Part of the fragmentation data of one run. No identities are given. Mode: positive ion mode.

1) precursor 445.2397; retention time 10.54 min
peak(175.037, 12); peak(176.069, 7); peak(177.055, 6); peak(262.868, 6); peak(399.233, 15); peak(400.237, 5); peak(443.335, 43); peak(445.242, 100)

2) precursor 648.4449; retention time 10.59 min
peak(80.957, 4); peak(108.092, 4); peak(117.096, 16); peak(175.137, 5); peak(186.132, 9); peak(216.927, 5); peak(233.178, 5); peak(331.216, 5)
peak(351.726, 5); peak(357.904, 4); peak(371.242, 5); peak(380.247, 9); peak(389.254, 14); peak(409.777, 5); peak(438.292, 6); peak(447.291, 5)
peak(467.314, 6); peak(496.327, 8); peak(505.339, 5); peak(525.350, 10); peak(554.383, 6); peak(563.378, 4); peak(603.406, 4); peak(646.432, 28)
peak(646.931, 14); peak(648.444, 100)

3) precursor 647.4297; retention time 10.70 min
peak(87.047, 16); peak(90.983, 6); peak(117.097, 19); peak(145.091, 5); peak(158.967, 7); peak(175.134, 8); peak(216.929, 6); peak(226.954, 5)
peak(313.198, 6); peak(351.229, 9); peak(371.244, 8); peak(389.253, 12); peak(409.268, 8); peak(429.307, 6); peak(438.285, 9); peak(442.771, 6)
peak(447.296, 10); peak(448.298, 6); peak(467.325, 5); peak(472.794, 5); peak(496.336, 11); peak(496.837, 6); peak(505.334, 6); peak(525.353, 8)
peak(563.379, 7); peak(612.415, 7); peak(641.945, 5); peak(647.430, 100)

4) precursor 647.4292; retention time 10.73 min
peak(81.035, 6); peak(87.048, 9); peak(90.982, 6); peak(158.972, 4); peak(175.137, 6); peak(226.953, 10); peak(229.148, 5); peak(331.214, 5)
peak(351.233, 5); peak(409.269, 4); peak(438.291, 5); peak(447.307, 5); peak(458.304, 5); peak(467.306, 7); peak(487.328, 5); peak(525.358, 5)
peak(525.861, 5); peak(554.371, 9); peak(583.396, 5); peak(632.763, 6); peak(647.429, 100)

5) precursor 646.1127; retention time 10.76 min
peak(87.049, 61); peak(158.971, 56); peak(175.137, 100); peak(186.125, 48); peak(226.954, 84); peak(330.893, 76); peak(409.277, 46); peak(409.773, 55)
peak(429.289, 53); peak(484.732, 51); peak(525.348, 66)

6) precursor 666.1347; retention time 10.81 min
peak(87.048, 68); peak(90.981, 31); peak(99.085, 24); peak(117.095, 36); peak(158.968, 55); peak(175.137, 22); peak(186.127, 17); peak(203.133, 17)
peak(226.955, 100); peak(233.178, 27); peak(351.232, 20); peak(352.839, 16); peak(380.250, 23); peak(438.287, 36); peak(467.312, 17); peak(467.810, 18)
peak(487.323, 18); peak(505.339, 20); peak(525.348, 20); peak(583.393, 22); peak(641.927, 23); peak(662.694, 34); peak(662.961, 17); peak(663.440, 21)

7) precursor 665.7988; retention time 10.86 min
peak(81.035, 37); peak(87.048, 75); peak(117.095, 53); peak(158.969, 41); peak(175.137, 39); peak(203.130, 26); peak(226.954, 100); peak(273.189, 17)
peak(313.206, 21); peak(371.246, 19); peak(496.333, 25); peak(533.334, 20); peak(621.416, 22); peak(651.770, 20); peak(662.449, 25); peak(663.435, 38)

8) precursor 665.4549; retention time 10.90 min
peak(87.049, 54); peak(90.980, 23); peak(115.079, 19); peak(117.095, 49); peak(158.969, 76); peak(175.135, 37); peak(186.128, 19); peak(226.954, 100)
peak(261.178, 18); peak(389.254, 34); peak(417.252, 36); peak(438.294, 32); peak(496.828, 24); peak(525.356, 25); peak(554.879, 24); peak(583.401, 20)
peak(649.421, 19); peak(651.437, 37); peak(662.426, 19); peak(662.452, 28); peak(662.701, 18)

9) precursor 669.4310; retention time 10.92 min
peak(87.049, 11); peak(117.096, 6); peak(158.968, 7); peak(175.135, 7); peak(226.956, 28); peak(233.176, 4); peak(313.203, 3); peak(352.843, 4)
peak(396.082, 3); peak(646.432, 3); peak(651.432, 8); peak(651.770, 7); peak(652.449, 3); peak(665.953, 22); peak(666.075, 4); peak(666.134, 4)
peak(666.205, 41); peak(666.460, 31); peak(666.708, 12); peak(666.774, 92); peak(666.965, 8); peak(667.109, 90); peak(667.208, 5); peak(667.451, 100)
peak(667.680, 3); peak(667.790, 77); peak(669.430, 41)

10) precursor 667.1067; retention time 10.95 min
peak(81.036, 7); peak(87.049, 39); peak(90.981, 9); peak(117.094, 11); peak(158.966, 19); peak(186.124, 9); peak(203.130, 7); peak(226.952, 26)
peak(313.199, 9); peak(341.198, 6); peak(351.227, 8); peak(409.272, 11); peak(409.764, 6); peak(438.294, 14); peak(447.293, 8); peak(467.311, 8)
peak(496.326, 8); peak(525.340, 7); peak(583.390, 8); peak(667.106, 100)

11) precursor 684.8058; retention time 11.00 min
peak(87.048, 98); peak(90.984, 33); peak(115.079, 34); peak(117.095, 69); peak(157.110, 61); peak(158.969, 39); peak(175.138, 100); peak(176.139, 49)
peak(186.128, 40); peak(203.133, 63); peak(216.926, 50); peak(226.956, 43); peak(233.184, 32); peak(291.224, 35); peak(380.254, 40); peak(389.258, 31)
peak(429.278, 30); peak(432.820, 29); peak(467.309, 34); peak(481.308, 32); peak(554.384, 36); peak(670.792, 35); peak(681.770, 32); peak(682.472, 29)

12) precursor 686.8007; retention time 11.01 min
peak(87.048, 32); peak(117.098, 8); peak(157.110, 9); peak(175.138, 9); peak(186.129, 12); peak(203.129, 8); peak(216.927, 11); peak(233.181, 12)
peak(417.253, 7); peak(447.290, 6); peak(467.309, 10); peak(475.296, 6); peak(496.334, 6); peak(563.380, 9); peak(583.403, 7); peak(621.422, 6)
peak(626.413, 6); peak(656.944, 6); peak(683.446, 12); peak(686.799, 100)

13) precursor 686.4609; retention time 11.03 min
peak(87.048, 25); peak(117.096, 9); peak(158.968, 7); peak(175.138, 7); peak(186.128, 7); peak(200.125, 8); peak(203.131, 6); peak(226.957, 8)
peak(233.179, 7); peak(313.204, 8); peak(380.249, 7); peak(389.255, 10); peak(429.291, 5); peak(447.298, 6); peak(510.330, 6); peak(671.126, 6)
peak(679.458, 5); peak(683.445, 6); peak(683.953, 7); peak(684.457, 8); peak(686.463, 100)

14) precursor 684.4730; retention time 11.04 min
peak(81.035, 24); peak(87.049, 100); peak(88.053, 23); peak(115.079, 28); peak(117.096, 56); peak(157.122, 23); peak(175.138, 28); peak(186.128, 29)
peak(200.128, 22); peak(203.132, 33); peak(226.957, 50); peak(261.175, 41); peak(341.195, 21); peak(389.255, 21); peak(417.251, 30); peak(438.293, 21)
peak(467.820, 20); peak(670.798, 36); peak(671.462, 19); peak(680.970, 40); peak(681.718, 20)

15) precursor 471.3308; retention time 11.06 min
peak(135.008, 6); peak(471.333, 100)

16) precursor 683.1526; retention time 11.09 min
peak(81.036, 23); peak(87.049, 100); peak(117.097, 43); peak(145.092, 17); peak(175.136, 25); peak(186.128, 16); peak(200.123, 20); peak(203.130, 19)
peak(226.954, 62); peak(261.174, 23); peak(313.200, 26); peak(389.258, 15); peak(417.253, 17); peak(452.798, 16); peak(481.299, 17); peak(539.345, 19)
peak(591.373, 22); peak(666.477, 17); peak(670.782, 22); peak(671.118, 17); peak(679.460, 15); peak(680.427, 22); peak(680.470, 59); peak(680.718, 41)
peak(680.983, 39); peak(681.218, 41); peak(681.459, 23)

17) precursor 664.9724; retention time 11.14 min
peak(81.039, 26); peak(87.047, 65); peak(90.983, 33); peak(132.990, 33); peak(158.969, 96); peak(226.954, 100); peak(389.251, 35); peak(409.281, 30)
peak(438.293, 58); peak(447.290, 33); peak(448.312, 26); peak(467.312, 69); peak(467.817, 28); peak(487.324, 29); peak(495.271, 45); peak(495.328, 29)
peak(496.331, 43); peak(496.833, 25); peak(505.347, 27); peak(524.352, 29); peak(525.355, 37); peak(554.370, 28); peak(583.396, 22); peak(583.890, 32)
peak(612.922, 24); peak(621.412, 35); peak(663.455, 33)

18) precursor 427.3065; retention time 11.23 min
peak(90.982, 43); peak(158.969, 49); peak(163.004, 5); peak(226.956, 18); peak(427.308, 100)

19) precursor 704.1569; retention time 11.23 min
peak(87.049, 41); peak(115.081, 8); peak(117.095, 12); peak(158.968, 25); peak(175.137, 8); peak(203.135, 16); peak(215.148, 11); peak(226.956, 100)
peak(233.179, 8); peak(261.173, 12); peak(362.931, 12); peak(371.250, 9); peak(409.267, 14); peak(429.284, 10); peak(430.928, 8); peak(431.285, 8)
peak(438.293, 17); peak(467.311, 8); peak(525.359, 8); peak(533.341, 9); peak(554.378, 10); peak(583.395, 20); peak(670.438, 8); peak(690.141, 13)
peak(690.467, 10); peak(702.484, 36)

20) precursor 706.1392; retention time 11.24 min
peak(87.049, 30); peak(117.095, 7); peak(158.968, 10); peak(175.137, 9); peak(186.131, 6); peak(200.125, 6); peak(203.132, 14); peak(226.955, 40)
peak(229.146, 5); peak(233.179, 5); peak(313.202, 4); peak(380.248, 5); peak(467.315, 5); peak(481.318, 5); peak(496.336, 9); peak(510.340, 7)
peak(583.390, 7); peak(621.416, 5); peak(686.461, 6); peak(690.133, 6); peak(690.475, 4); peak(690.792, 7); peak(702.483, 6); peak(702.732, 8)
peak(702.988, 15); peak(703.228, 18); peak(703.496, 7); peak(704.471, 19); peak(706.142, 100)

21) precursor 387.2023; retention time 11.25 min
peak(80.951, 6); peak(216.928, 5); peak(341.200, 24); peak(385.257, 32); peak(387.202, 100)

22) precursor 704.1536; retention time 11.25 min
peak(81.038, 8); peak(87.048, 48); peak(117.095, 19); peak(158.969, 19); peak(175.135, 11); peak(200.128, 8); peak(203.131, 29); peak(226.955, 100)
peak(229.146, 9); peak(233.178, 12); peak(351.229, 8); peak(362.933, 15); peak(409.271, 8); peak(438.292, 7); peak(467.318, 9); peak(475.288, 7)
peak(496.336, 9); peak(525.352, 8); peak(533.340, 8); peak(612.415, 7); peak(690.122, 10); peak(690.467, 15); peak(702.480, 25)

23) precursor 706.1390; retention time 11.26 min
peak(87.049, 28); peak(90.981, 5); peak(117.095, 5); peak(158.968, 17); peak(175.139, 6); peak(203.132, 10); peak(226.955, 45); peak(229.147, 6)
peak(261.173, 7); peak(389.253, 5); peak(409.271, 8); peak(438.288, 5); peak(447.294, 8); peak(467.320, 6); peak(496.339, 6); peak(525.352, 4)
peak(583.394, 6); peak(690.134, 5); peak(702.482, 8); peak(702.725, 10); peak(702.984, 18); peak(703.240, 9); peak(703.471, 6); peak(704.478, 13)
peak(706.140, 100)

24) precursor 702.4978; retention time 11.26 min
peak(87.048, 52); peak(117.096, 39); peak(157.125, 11); peak(158.970, 20); peak(175.136, 19); peak(200.125, 13); peak(203.130, 11); peak(226.955, 100)
peak(229.147, 12); peak(233.180, 17); peak(362.926, 13); peak(467.314, 13); peak(475.286, 11); peak(511.334, 15); peak(554.875, 12); peak(591.367, 12)
peak(621.415, 11); peak(649.426, 14); peak(679.470, 11); peak(690.132, 12); peak(690.463, 17); peak(698.956, 43); peak(699.461, 29); peak(699.964, 21)
peak(700.245, 10); peak(700.470, 11)

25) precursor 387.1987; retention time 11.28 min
peak(283.155, 6); peak(341.194, 16); peak(385.254, 27); peak(387.198, 100)

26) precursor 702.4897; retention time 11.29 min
peak(87.048, 50); peak(117.094, 17); peak(158.969, 17); peak(175.136, 20); peak(200.124, 12); peak(203.129, 14); peak(226.954, 100); peak(229.147, 10)
peak(261.170, 10); peak(359.208, 14); peak(362.924, 14); peak(371.236, 9); peak(389.251, 13); peak(399.241, 10); peak(417.243, 12); peak(447.296, 16)
peak(505.338, 9); peak(525.349, 14); peak(583.397, 11); peak(679.459, 13); peak(690.121, 10); peak(690.793, 10); peak(698.948, 51); peak(699.448, 20)
peak(699.953, 15); peak(702.480, 36)

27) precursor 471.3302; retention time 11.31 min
peak(211.754, 5); peak(336.065, 5); peak(471.329, 100)

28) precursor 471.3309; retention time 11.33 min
peak(135.004, 5); peak(469.320, 4); peak(471.332, 100)

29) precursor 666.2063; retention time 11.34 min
peak(87.048, 8); peak(157.131, 6); peak(158.970, 18); peak(226.956, 42); peak(233.179, 5); peak(336.077, 5); peak(380.251, 6); peak(389.249, 5)
peak(409.266, 11); peak(409.773, 6); peak(438.291, 13); peak(447.291, 11); peak(467.316, 9); peak(467.816, 8); peak(496.329, 10); peak(505.335, 10)
peak(525.852, 8); peak(554.370, 8); peak(583.395, 11); peak(583.896, 7); peak(612.410, 12); peak(612.921, 7); peak(613.413, 6); peak(640.925, 5)
peak(641.425, 6); peak(663.430, 7); peak(666.210, 100)

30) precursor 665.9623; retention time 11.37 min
peak(87.049, 23); peak(90.982, 13); peak(117.094, 14); peak(158.966, 30); peak(226.954, 55); peak(313.201, 9); peak(351.229, 8); peak(380.246, 9)
peak(380.755, 9); peak(396.925, 10); peak(409.273, 15); peak(438.292, 26); peak(467.310, 21); peak(468.313, 9); peak(496.827, 8); peak(505.339, 13)
peak(525.358, 18); peak(525.856, 10); peak(554.377, 13); peak(554.877, 16); peak(555.387, 9); peak(563.379, 11); peak(583.383, 9); peak(583.905, 9)
peak(612.416, 10); peak(621.420, 9); peak(662.917, 9); peak(663.453, 14); peak(665.955, 100)

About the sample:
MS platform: impact
Method: LC-MS C18 positive ESI, maXis Impact
Run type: pooled QC
